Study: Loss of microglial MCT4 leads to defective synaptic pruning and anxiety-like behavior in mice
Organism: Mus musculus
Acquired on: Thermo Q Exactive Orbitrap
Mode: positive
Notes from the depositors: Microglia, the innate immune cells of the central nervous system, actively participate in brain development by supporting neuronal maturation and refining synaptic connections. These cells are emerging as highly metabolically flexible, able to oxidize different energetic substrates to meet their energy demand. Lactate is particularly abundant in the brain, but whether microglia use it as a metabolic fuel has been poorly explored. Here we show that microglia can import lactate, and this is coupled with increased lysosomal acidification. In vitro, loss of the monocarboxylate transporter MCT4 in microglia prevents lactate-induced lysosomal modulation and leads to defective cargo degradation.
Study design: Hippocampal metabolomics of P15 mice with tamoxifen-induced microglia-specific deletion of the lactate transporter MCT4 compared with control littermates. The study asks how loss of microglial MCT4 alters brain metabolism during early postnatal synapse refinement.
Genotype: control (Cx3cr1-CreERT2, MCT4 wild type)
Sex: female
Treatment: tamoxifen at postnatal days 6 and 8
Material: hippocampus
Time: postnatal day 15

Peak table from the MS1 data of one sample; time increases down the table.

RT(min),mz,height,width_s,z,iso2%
0.96,369.013,6.3e4,3,-,-
0.96,273.018,6.3e4,2,-,-
0.96,133.050,5.0e4,1,-,-
0.96,231.991,4.3e4,3,-,-
0.97,174.535,8.9e4,3,-,-
0.97,172.026,5.6e4,2,-,-
0.97,85.028,5.6e4,11,-,-
0.97,189.018,5.1e4,4,-,-
0.97,137.051,3.7e4,1,-,-
0.97,172.953,7.9e4,12,-,-
0.97,204.979,3.9e4,3,-,-
0.97,236.995,3.7e4,3,-,-
0.98,322.077,2.9e5,5,-,-
0.98,176.038,1.5e5,5,-,-
0.98,209.015,1.1e5,4,-,-
0.98,201.029,1.1e5,4,-,-
0.98,198.008,4.4e4,5,-,-
0.98,167.107,4.2e4,4,-,-
0.98,110.017,1.8e5,5,-,-
0.98,344.059,1.3e5,5,-,-
0.98,108.518,8.1e4,12,-,-
0.98,100.014,5.2e4,15,-,-
0.98,201.991,4.7e4,5,-,-
0.98,135.970,3.9e4,9,-,-
0.99,133.975,7.9e4,10,-,-
0.99,182.962,3.1e4,3,-,-
0.99,252.990,5.3e4,6,-,-
0.99,197.985,5.1e4,7,-,-
0.99,183.982,4.7e4,3,-,-
0.99,280.962,3.9e4,4,-,-
1.00,84.081,7.7e4,57,-,-
1.00,391.284,3.7e4,4,-,-
1.00,211.132,3.3e4,3,-,-
1.00,113.036,6.0e4,7,-,-
1.00,111.537,5.6e4,4,-,-
1.00,142.034,5.4e4,4,-,-
1.00,164.137,3.7e4,7,-,-
1.01,185.042,5.8e4,4,-,-
1.01,277.072,5.6e4,4,-,-
1.01,124.087,4.5e4,4,-,-
1.01,237.955,4.2e4,7,-,-
1.01,159.962,3.6e4,12,-,-
1.02,194.118,3.8e5,4,-,-
1.02,229.155,6.3e4,7,-,-
1.02,151.097,4.4e4,7,-,-
1.02,284.993,4.2e4,4,-,-
1.02,82.519,3.3e4,4,-,-
1.02,225.996,2.9e4,6,-,-
1.02,148.019,4.9e5,43,-,-
1.02,153.998,2.0e5,50,-,-
1.02,153.066,1.5e5,5,-,-
1.02,173.078,1.3e5,6,-,-
1.02,94.546,1.0e5,19,-,-
1.02,125.038,7.2e4,7,-,-
1.02,112.520,6.2e4,5,-,-
1.02,94.547,5.2e4,4,-,-
1.02,154.050,5.2e4,4,-,-
1.02,99.081,4.5e4,5,-,-
1.02,109.996,4.4e4,3,-,-
1.02,131.969,4.0e4,8,-,-
1.02,122.097,3.6e4,3,-,-
1.03,175.048,1.8e5,4,-,-
1.03,155.071,4.1e4,5,-,-
1.03,72.009,2.9e4,4,-,-
1.03,85.076,1.3e5,10,-,-
1.03,129.066,4.8e4,4,-,-
1.03,184.990,4.3e4,7,-,-
1.04,100.011,3.4e5,57,-,-
1.04,102.038,1.1e5,3,-,-
1.04,269.284,4.3e4,9,-,-
1.04,162.059,5.6e4,6,-,-
1.04,124.544,4.3e4,6,-,-
1.04,331.915,4.3e4,8,-,-
1.05,218.139,3.3e5,4,-,-
1.05,82.022,2.7e5,8,-,-
1.05,110.016,2.2e5,6,-,-
1.05,154.984,1.6e5,7,-,-
1.05,98.509,1.4e5,10,-,-
1.05,113.960,1.3e5,11,-,-
1.05,182.977,9.5e4,5,-,-
1.05,128.019,6.7e4,11,-,-
1.05,107.518,6.3e4,11,-,-
1.05,131.979,6.2e4,4,-,-
1.05,159.006,6.2e4,37,-,-
1.05,147.990,4.7e4,3,-,-
1.05,161.970,4.3e4,11,-,-
1.05,141.953,4.1e4,9,-,-
1.05,182.962,4.0e4,3,-,-
1.05,238.952,3.7e4,3,-,-
1.05,322.107,3.5e4,2,-,-
1.05,116.524,3.3e4,2,-,-
1.06,83.536,7.8e4,28,-,-
1.06,98.517,6.1e4,9,-,-
1.06,167.006,3.6e4,3,-,-
1.06,153.033,3.3e4,3,-,-
1.07,176.014,3.0e5,44,-,-
1.07,168.017,2.8e5,8,-,-
1.07,154.984,1.5e5,6,-,-
1.07,193.974,1.3e5,8,-,-
1.07,182.977,1.0e5,10,-,-
1.07,183.986,1.0e5,3,-,-
1.07,152.947,9.8e4,8,-,-
1.07,252.944,9.7e4,50,-,-
1.07,140.068,7.3e4,18,-,-
1.07,262.165,7.1e4,5,-,-
1.07,245.945,6.1e4,17,-,-
1.07,193.989,5.8e4,45,-,-
1.07,247.965,5.1e4,6,-,-
1.07,143.981,4.8e4,6,-,-
1.07,366.865,4.7e4,7,-,-
1.07,173.117,4.2e4,7,-,-
1.07,225.132,4.1e4,4,-,-
1.07,97.065,4.1e4,13,-,-
1.07,196.040,3.7e4,3,-,-
1.07,138.991,3.3e4,5,-,-
1.08,181.993,8.2e4,13,-,-
1.08,177.980,4.4e4,13,-,-
1.08,141.994,3.7e4,4,-,-
1.08,132.048,5.1e4,48,-,-
1.08,189.980,4.1e4,4,-,-
1.08,241.216,4.0e4,9,-,-
1.08,100.051,3.9e4,4,-,-
1.08,254.949,3.0e4,4,-,-
1.09,171.006,1.4e5,30,-,-
1.09,131.534,1.1e5,9,-,-
1.09,238.928,8.7e4,15,-,-
1.09,106.029,7.1e4,8,-,-
1.09,155.001,6.9e4,2,-,-
1.09,355.877,5.7e4,4,-,-
1.09,183.982,5.4e4,4,-,-
1.09,131.011,5.2e4,8,-,-
1.09,180.160,4.2e4,7,-,-
1.09,131.979,4.0e4,3,-,-
1.09,227.201,4.0e4,6,-,-
1.09,608.089,3.9e4,13,-,-
1.09,137.024,6.6e4,6,-,-
1.09,220.891,6.4e4,32,-,-
1.09,101.509,4.3e4,6,-,-
1.10,99.514,7.6e4,2,-,-
1.10,143.959,3.7e4,5,-,-
1.11,154.967,6.7e4,21,-,-
1.11,189.477,3.9e4,2,-,-
1.11,98.516,1.2e5,2,-,-
1.11,133.975,8.5e4,9,-,-
1.11,150.996,4.2e4,14,-,-
1.12,77.999,5.9e5,19,-,-
1.12,139.498,4.7e4,2,-,-
1.12,93.016,4.6e4,5,-,-
1.13,117.982,8.2e4,13,-,-
1.13,100.024,5.9e4,49,-,-
1.13,199.181,5.5e4,51,-,-
1.13,130.492,5.3e4,7,-,-
1.13,144.066,4.8e4,15,-,-
1.13,149.060,3.6e4,2,-,-
1.13,91.524,1.0e5,46,-,-
1.13,141.051,5.0e4,34,-,-
1.14,194.118,4.6e5,4,-,-
1.14,160.076,6.6e4,2,-,-
1.14,184.990,5.7e4,35,-,-
1.14,122.097,3.9e4,8,-,-
1.14,99.012,4.0e5,54,-,-
1.14,210.128,1.5e5,70,-,-
1.14,151.076,3.2e4,2,-,-
1.15,180.160,4.5e4,5,-,-
1.16,230.890,5.7e4,41,-,-
1.16,120.966,5.0e4,4,-,-
1.16,103.054,4.7e4,17,-,-
1.16,111.537,4.5e4,14,-,-
1.16,131.979,4.3e4,2,-,-
1.16,231.971,4.0e4,4,-,-
1.16,314.850,3.8e4,5,-,-
1.16,128.951,7.3e5,64,-,-
1.16,116.002,6.2e5,52,-,-
1.16,271.916,4.4e5,32,-,-
1.16,138.496,3.5e5,25,-,-
1.16,126.972,2.6e5,53,-,-
1.16,207.985,2.1e5,40,-,-
1.16,123.049,1.9e5,18,-,-
1.16,91.025,1.6e5,42,-,-
1.16,193.974,1.5e5,7,-,-
1.16,182.994,1.2e5,39,-,-
1.16,247.943,1.2e5,36,-,-
1.16,164.930,9.0e4,11,-,-
1.16,73.532,7.0e4,26,-,-
1.16,106.029,5.3e4,7,-,-
1.16,143.981,5.0e4,9,-,-
1.16,197.993,4.8e4,12,-,-
1.16,167.020,4.3e4,2,-,-
1.16,77.001,3.9e4,14,-,-
1.16,131.501,3.8e4,3,-,-
1.16,237.955,3.3e4,4,-,-
1.16,148.004,3.3e4,3,-,-
1.17,68.993,3.9e5,19,-,-
1.17,123.041,3.4e5,25,-,-
1.17,82.022,2.8e5,19,-,-
1.17,111.541,2.3e5,19,-,-
1.17,185.024,1.3e5,17,-,-
1.17,261.917,9.8e4,7,-,-
1.17,323.888,7.8e4,27,-,-
1.17,288.921,7.2e4,7,-,-
